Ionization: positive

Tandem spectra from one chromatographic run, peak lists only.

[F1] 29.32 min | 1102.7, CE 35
339.2 6
485.3 25
486.2 18
607.3 7
647.3 28
648.4 14
665.3 100
666.3 41
891.5 6
892.4 8
1043.4 11
1044.5 12
1083.7 21
1084.7 21

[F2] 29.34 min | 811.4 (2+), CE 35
666.1 12
680.1 45
681.0 8
722.6 14
736.6 100
737.4 17
788.1 19
793.2 8
794.0 5
801.8 7
1065.5 6
1066.6 6
1164.6 17
1165.6 12

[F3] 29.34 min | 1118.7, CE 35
812.7 5
956.2 29
1042.5 19
1066.9 100

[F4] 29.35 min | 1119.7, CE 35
649.4 88
665.6 56
777.2 25
817.4 71
877.5 73
976.1 95
1061.9 100

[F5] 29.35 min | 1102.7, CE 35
339.1 9
485.3 27
486.3 18
607.3 8
608.4 8
647.2 32
648.4 17
665.3 100
666.3 70
892.4 11
1043.4 8
1044.5 18
1083.6 16
1084.6 35

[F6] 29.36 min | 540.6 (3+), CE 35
483.7 2
491.4 13
505.9 2
509.9 19
523.2 5
524.7 3
526.1 6
583.1 2
680.0 8
729.4 4
736.6 100
737.6 2
966.8 2
1164.8 2

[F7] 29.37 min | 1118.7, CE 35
608.0 100
639.2 50
664.1 48
860.9 53
1030.2 20
1076.6 27
1082.6 96
1101.0 47

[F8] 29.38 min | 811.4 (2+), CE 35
666.1 16
680.1 68
681.0 14
722.8 14
736.3 58
737.0 100
788.2 26
793.7 14
1065.5 9
1066.4 7
1164.5 18
1165.6 16
1221.5 7
1222.6 9

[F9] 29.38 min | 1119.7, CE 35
501.1 16
704.6 59
777.2 44
817.6 28
871.8 16
971.4 29
1010.6 100
1091.9 72
1101.3 38

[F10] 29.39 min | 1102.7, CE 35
339.2 8
485.4 23
486.2 16
607.3 9
647.3 22
648.2 25
665.3 100
666.3 82
892.3 9
893.3 8
1043.3 9
1044.5 18
1083.6 16
1084.6 40

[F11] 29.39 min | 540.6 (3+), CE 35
314.6 24
327.4 18
355.4 10
377.1 14
378.1 13
379.9 20
442.1 12
461.8 12
481.3 25
485.4 12
509.4 18
522.3 18
523.0 20
736.3 100

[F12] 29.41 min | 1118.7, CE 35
539.1 22
776.7 100
1100.2 28

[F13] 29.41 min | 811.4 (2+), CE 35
665.9 5
666.5 9
680.1 44
681.0 8
722.8 12
736.7 100
737.5 17
788.7 19
793.2 6
1065.5 7
1066.5 5
1164.5 11
1165.5 14
1166.6 5

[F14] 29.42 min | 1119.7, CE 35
313.4 78
523.0 44
563.4 21
722.5 73
776.5 84
777.1 33
822.5 16
864.8 23
885.3 14
957.6 83
1055.7 71
1103.2 45
1119.8 100

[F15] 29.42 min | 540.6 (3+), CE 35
232.2 34
306.5 25
317.4 23
349.4 24
364.3 23
407.3 34
434.5 32
440.4 67
493.2 67
497.6 100
509.3 39
523.3 88
525.0 77
625.7 34

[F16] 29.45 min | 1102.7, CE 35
485.3 23
486.2 28
607.3 9
608.4 12
647.3 26
648.3 27
665.3 100
666.3 72
892.4 13
893.3 8
989.5 7
1044.4 19
1083.6 14
1084.5 36

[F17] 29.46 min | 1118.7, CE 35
379.1 51
682.6 40
827.2 84
878.1 36
938.2 100
959.8 57
1074.8 58

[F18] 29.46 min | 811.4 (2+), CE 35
666.1 14
680.1 55
681.0 12
722.7 13
736.7 100
737.5 22
788.1 19
788.9 8
793.6 11
1066.6 6
1164.6 13
1165.6 16
1221.6 7
1222.6 6

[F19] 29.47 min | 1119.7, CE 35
609.5 41
713.4 25
736.6 100
745.7 21
877.4 66

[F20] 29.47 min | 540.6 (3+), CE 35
327.3 20
412.0 55
434.3 22
455.9 15
482.7 38
497.4 25
499.8 22
507.0 15
519.8 67
522.1 100
523.0 51
525.1 12
736.5 91
784.5 24

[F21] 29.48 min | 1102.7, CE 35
485.4 17
486.2 21
607.4 8
608.3 8
647.3 18
648.4 31
665.3 83
666.4 100
892.4 13
971.5 11
989.4 10
1044.4 23
1083.9 12
1084.7 48

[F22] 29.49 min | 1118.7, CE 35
665.4 37
787.8 94
960.9 100
994.5 54
1100.2 66

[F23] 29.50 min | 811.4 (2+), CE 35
666.2 12
680.3 62
681.0 14
722.9 19
736.8 100
737.4 24
788.5 26
793.6 13
802.1 6
1164.5 12
1165.5 20
1166.5 7
1221.5 6
1222.6 9

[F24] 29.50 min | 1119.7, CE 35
795.7 100
1055.3 38
1076.3 54

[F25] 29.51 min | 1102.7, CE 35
485.3 26
486.3 26
607.4 11
647.3 31
648.4 34
665.2 100
666.3 83
746.4 8
892.6 10
971.5 9
1043.7 8
1044.5 30
1083.8 22
1084.6 41

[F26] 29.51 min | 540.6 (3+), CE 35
237.6 16
309.2 30
327.3 27
329.3 38
360.1 25
365.0 43
443.3 23
498.4 34
509.6 18
525.6 100
712.4 48
736.4 80
1048.4 29
1221.7 59

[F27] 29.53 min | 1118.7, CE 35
343.2 83
545.3 100
553.2 43
623.4 97
667.3 39
1091.4 52
1100.4 53
1101.7 57

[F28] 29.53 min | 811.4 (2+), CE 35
666.1 15
680.2 46
681.0 15
722.8 14
728.0 7
736.7 100
737.4 23
788.3 17
789.1 6
794.1 7
1066.5 7
1164.5 12
1165.5 14
1222.5 8

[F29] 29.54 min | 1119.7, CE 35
520.7 4
779.9 31
795.5 7
986.7 10
1008.9 9
1012.6 3
1054.2 12
1090.3 100
1101.5 21

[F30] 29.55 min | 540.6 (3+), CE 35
229.2 18
310.4 21
378.0 23
393.3 21
402.1 41
412.3 36
415.2 17
471.9 18
483.1 18
495.0 15
497.3 77
522.2 100
523.4 36
736.1 46

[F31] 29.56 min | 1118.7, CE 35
340.2 54
749.2 87
824.6 44
833.7 100
1005.7 19

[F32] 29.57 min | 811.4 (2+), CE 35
666.1 15
679.9 22
680.5 37
723.1 12
736.7 100
737.5 21
788.2 21
793.5 11
1066.5 7
1164.6 13
1165.6 13
1166.5 6
1221.6 6
1222.6 6

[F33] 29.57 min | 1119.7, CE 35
808.9 38
957.3 58
975.5 100

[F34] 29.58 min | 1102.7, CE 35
485.4 23
486.3 16
607.3 9
647.2 30
648.3 17
665.3 100
666.3 50
891.3 7
892.3 12
971.4 6
1043.4 12
1044.4 13
1083.6 19
1084.6 28

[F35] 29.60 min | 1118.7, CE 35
457.4 32
785.6 100
1057.2 33
1074.4 21
1100.7 46
1118.6 26

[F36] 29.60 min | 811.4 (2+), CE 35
665.8 9
666.5 13
680.1 70
681.0 13
723.1 11
736.4 53
737.0 100
788.2 23
789.0 14
801.9 9
1065.5 8
1164.5 18
1165.5 17
1221.6 8

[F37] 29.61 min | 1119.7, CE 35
667.6 39
736.7 16
850.2 100

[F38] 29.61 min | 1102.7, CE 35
339.2 7
485.4 21
486.3 17
607.2 9
647.3 28
648.4 17
665.3 100
666.4 68
891.5 8
892.4 9
1043.4 11
1044.5 23
1083.5 18
1084.5 36

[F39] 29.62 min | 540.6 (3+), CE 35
325.0 28
381.2 27
426.2 51
441.1 25
449.7 42
485.1 35
491.3 100
497.8 41
522.0 23
522.9 36
525.5 38
736.6 66
801.9 40
1219.9 33

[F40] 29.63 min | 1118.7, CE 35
493.9 28
502.1 95
557.4 33
665.1 32
782.1 100
1094.5 48

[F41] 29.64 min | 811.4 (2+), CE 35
666.2 13
680.2 54
681.1 11
722.7 12
736.7 100
737.4 29
788.2 12
789.0 7
793.2 7
1065.5 8
1164.5 12
1165.6 18
1166.6 6
1222.5 6

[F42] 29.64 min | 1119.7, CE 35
777.5 91
892.7 97
910.5 50
917.3 32
963.0 100

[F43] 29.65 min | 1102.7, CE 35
339.3 7
485.3 31
486.3 19
607.4 11
647.3 32
648.3 21
665.3 100
666.3 64
892.5 10
971.3 11
1043.6 15
1044.5 18
1083.6 19
1084.5 43

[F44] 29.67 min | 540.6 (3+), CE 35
293.0 22
351.8 32
375.3 27
441.9 31
491.2 69
495.0 43
503.2 31
504.1 48
522.3 100
523.4 57
679.8 43
736.4 29
809.7 34
1136.5 32

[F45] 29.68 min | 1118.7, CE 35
557.2 23
638.6 55
722.4 35
860.5 55
956.9 38
1100.5 25
1103.9 100

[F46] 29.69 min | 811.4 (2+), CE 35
666.1 12
679.8 32
680.5 47
722.7 16
736.3 54
737.0 100
788.2 26
793.6 9
1065.5 7
1066.5 8
1164.5 18
1165.5 13
1221.6 7
1222.6 6

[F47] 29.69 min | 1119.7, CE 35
540.4 20
792.2 100
795.8 86
830.6 43
988.3 33
1078.5 47
1091.6 32
1101.6 62

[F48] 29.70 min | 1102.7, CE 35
339.3 7
485.3 30
486.3 14
607.3 11
608.3 8
647.2 31
648.3 28
665.3 100
666.4 76
892.5 12
1043.4 10
1044.4 13
1083.6 17
1084.6 35

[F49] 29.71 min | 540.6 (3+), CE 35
179.2 27
195.4 67
312.5 29
368.4 35
370.9 41
395.9 41
406.7 64
504.6 31
512.3 45
522.5 52
523.4 100
525.4 29
680.1 31
828.3 45

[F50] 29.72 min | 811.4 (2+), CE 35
666.2 19
680.2 56
681.1 10
722.7 16
727.9 11
736.4 55
737.0 100
788.1 21
788.9 10
794.2 9
801.8 8
1164.5 16
1165.6 17
1222.6 8

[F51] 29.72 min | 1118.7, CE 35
354.4 61
786.1 100
892.1 37
987.2 44

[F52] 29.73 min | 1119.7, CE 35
445.9 100
683.7 15
759.3 37
816.9 35
875.5 17
973.5 12
988.5 27
1008.7 12
1018.8 41
1061.6 35

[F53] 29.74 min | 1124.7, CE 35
863.5 3
864.6 2
898.5 2
994.6 8
995.7 7
1037.6 4
1038.7 4
1065.6 93
1066.6 100
1067.7 2
1095.6 4
1096.6 3
1105.7 22
1106.7 26

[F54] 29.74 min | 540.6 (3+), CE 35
200.0 26
232.1 23
307.2 30
398.2 31
405.5 25
413.4 20
440.4 18
449.1 100
467.3 19
476.0 32
524.3 52
736.4 60
737.1 66
782.0 31

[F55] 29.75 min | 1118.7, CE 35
734.6 100
925.6 52
941.5 86
1090.4 49
1100.2 26
1101.1 31

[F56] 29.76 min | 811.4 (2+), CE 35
665.8 5
666.4 6
680.1 49
681.0 6
722.7 12
736.6 100
737.4 17
787.9 11
788.6 12
793.2 6
1065.4 6
1164.6 14
1165.6 11
1221.6 5

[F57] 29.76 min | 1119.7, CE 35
607.1 20
1075.7 93
1091.6 100
1101.0 23

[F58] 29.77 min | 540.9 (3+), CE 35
236.1 1
474.8 2
482.4 2
489.9 1
491.5 10
497.9 2
510.0 3
525.9 5
530.2 1
582.9 1
680.2 5
736.6 100
802.0 4
1137.2 1

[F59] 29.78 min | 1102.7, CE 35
485.3 29
486.3 15
607.3 9
608.3 8
647.3 32
648.4 15
665.3 100
666.3 62
892.4 10
971.5 7
1043.5 13
1044.5 11
1083.6 20
1084.5 31

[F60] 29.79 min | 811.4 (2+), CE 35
666.5 14
679.8 17
680.6 48
722.7 15
736.6 100
737.5 23
788.1 18
789.0 6
793.8 11
1065.5 7
1164.5 13
1165.6 14
1166.6 5
1222.6 7

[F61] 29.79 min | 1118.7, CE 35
609.4 67
844.6 47
877.8 56
956.4 58
1043.7 60
1092.0 100
1101.1 34

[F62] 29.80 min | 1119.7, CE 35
506.2 59
600.6 47
913.6 100
957.6 31
1044.8 90
1089.1 11
1092.3 22
1099.0 99
1102.3 45

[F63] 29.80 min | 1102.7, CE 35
339.3 5
485.3 18
486.3 17
607.2 6
647.3 27
648.3 11
665.3 100
666.3 40
891.2 7
892.2 8
1043.4 11
1044.4 14
1083.5 20
1084.7 25

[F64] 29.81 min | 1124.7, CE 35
863.4 2
864.4 2
898.5 2
994.7 5
995.6 7
1037.6 2
1038.6 4
1065.6 66
1066.6 100
1067.6 1
1095.8 2
1096.7 3
1105.7 15
1106.7 27

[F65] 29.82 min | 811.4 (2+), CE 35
666.1 15
679.7 27
680.5 48
722.7 17
736.3 52
737.0 100
788.2 22
793.3 7
794.0 7
1065.5 8
1066.5 7
1164.6 16
1165.5 18
1222.6 7

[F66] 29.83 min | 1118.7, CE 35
520.3 77
630.2 45
666.5 98
904.4 100

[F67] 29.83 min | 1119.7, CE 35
531.5 60
664.7 53
681.1 17
827.6 86
935.7 51
960.7 67
1087.4 25
1101.4 100

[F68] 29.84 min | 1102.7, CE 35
339.2 7
485.2 21
486.2 19
608.3 7
647.3 28
648.4 30
665.2 77
666.3 100
892.4 11
971.5 10
1043.5 7
1044.5 26
1083.6 14
1084.6 43

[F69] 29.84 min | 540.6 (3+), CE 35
375.6 18
377.5 21
381.6 59
413.2 85
415.3 22
429.4 44
462.1 21
487.1 30
512.1 18
518.8 100
522.3 97
523.4 29
528.4 17
679.3 44

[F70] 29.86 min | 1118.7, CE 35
397.4 29
486.7 68
836.8 100
962.8 81

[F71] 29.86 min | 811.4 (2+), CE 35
666.6 10
680.2 55
681.0 12
722.7 10
728.2 7
736.4 41
737.0 100
788.2 21
789.0 7
793.3 7
801.9 8
1065.5 9
1164.5 15
1165.5 19

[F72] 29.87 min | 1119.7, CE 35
615.2 74
673.0 85
682.2 31
778.2 45
882.5 31
945.1 95
1055.1 100
1061.6 58

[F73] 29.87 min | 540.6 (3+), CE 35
215.2 34
323.2 53
352.3 35
357.2 48
400.2 73
413.3 33
434.3 56
474.3 38
483.2 41
491.0 100
509.7 38
512.1 56
736.3 54
793.7 40

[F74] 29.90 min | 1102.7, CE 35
339.2 8
485.3 20
486.3 21
607.2 8
608.3 11
647.2 30
648.3 23
665.2 100
666.3 81
892.4 14
1043.5 11
1044.4 20
1083.6 16
1084.6 41

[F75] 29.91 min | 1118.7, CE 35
612.4 6
956.3 3
1047.5 100
1075.5 6

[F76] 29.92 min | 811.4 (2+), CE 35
666.1 15
680.2 53
681.0 16
722.8 15
736.3 34
737.0 100
738.0 8
788.2 22
789.1 9
794.0 12
1066.5 7
1164.5 12
1165.6 20
1222.5 9

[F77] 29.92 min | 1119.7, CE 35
668.4 29
671.6 36
963.2 63
1061.6 20
1089.4 14
1102.0 100

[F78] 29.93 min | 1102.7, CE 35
485.2 24
486.3 23
607.2 13
608.4 9
647.3 27
648.3 31
665.2 96
666.3 100
892.4 16
971.6 12
1043.5 9
1044.5 28
1083.7 12
1084.7 50

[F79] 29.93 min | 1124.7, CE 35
863.5 2
864.6 2
898.6 2
899.5 1
994.6 7
995.6 6
1037.7 4
1038.7 3
1065.7 100
1066.6 86
1095.6 3
1096.7 3
1105.7 22
1106.7 21

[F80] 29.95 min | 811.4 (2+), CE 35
666.0 5
666.6 10
679.8 11
680.6 51
722.7 12
736.7 100
737.5 27
788.2 18
793.5 14
1066.5 5
1164.6 11
1165.5 16
1166.6 6
1222.6 7

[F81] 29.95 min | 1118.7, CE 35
608.6 59
666.4 26
760.1 24
910.4 60
1101.0 100

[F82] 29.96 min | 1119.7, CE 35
336.4 100
406.1 38
948.1 71
973.5 22
1088.1 29

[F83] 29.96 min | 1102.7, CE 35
485.3 21
486.2 24
607.3 9
608.4 9
647.4 27
648.4 33
665.3 100
666.3 91
892.2 14
893.3 11
1043.6 14
1044.5 29
1083.5 20
1084.5 41

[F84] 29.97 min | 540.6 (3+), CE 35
361.5 22
418.7 37
437.1 34
496.3 32
497.4 17
498.6 37
505.0 28
509.7 100
512.1 33
520.0 18
522.2 27
727.3 15
736.4 27
772.6 16

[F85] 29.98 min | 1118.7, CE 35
504.9 18
984.5 50
1100.9 100

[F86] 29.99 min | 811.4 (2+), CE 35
666.2 11
667.0 5
680.2 55
680.9 13
722.9 9
736.7 100
737.5 25
788.6 17
793.7 9
1066.4 5
1164.5 11
1165.6 14
1166.6 6
1222.6 5

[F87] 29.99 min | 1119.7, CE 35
682.4 22
762.6 41
864.3 35
956.1 99
1049.1 53
1061.3 92
1075.6 100

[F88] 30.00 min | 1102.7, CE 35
339.2 6
485.3 19
486.3 18
607.3 10
647.3 31
648.4 19
665.3 100
666.3 61
891.7 7
892.5 9
971.6 5
1044.4 15
1083.5 16
1084.6 32

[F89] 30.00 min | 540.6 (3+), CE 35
292.3 14
327.0 17
367.8 15
370.2 13
389.3 22
427.1 26
442.8 11
453.2 22
455.0 14
496.4 26
509.5 12
519.1 100
522.4 37
523.2 39

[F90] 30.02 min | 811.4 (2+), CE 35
666.2 12
679.8 18
680.5 44
722.7 10
727.6 6
736.7 100
737.6 20
788.2 17
793.1 7
793.9 5
1065.6 5
1164.5 14
1165.5 14
1166.5 5

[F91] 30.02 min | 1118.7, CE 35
483.8 9
668.8 26
912.6 100
938.3 12
1101.2 30
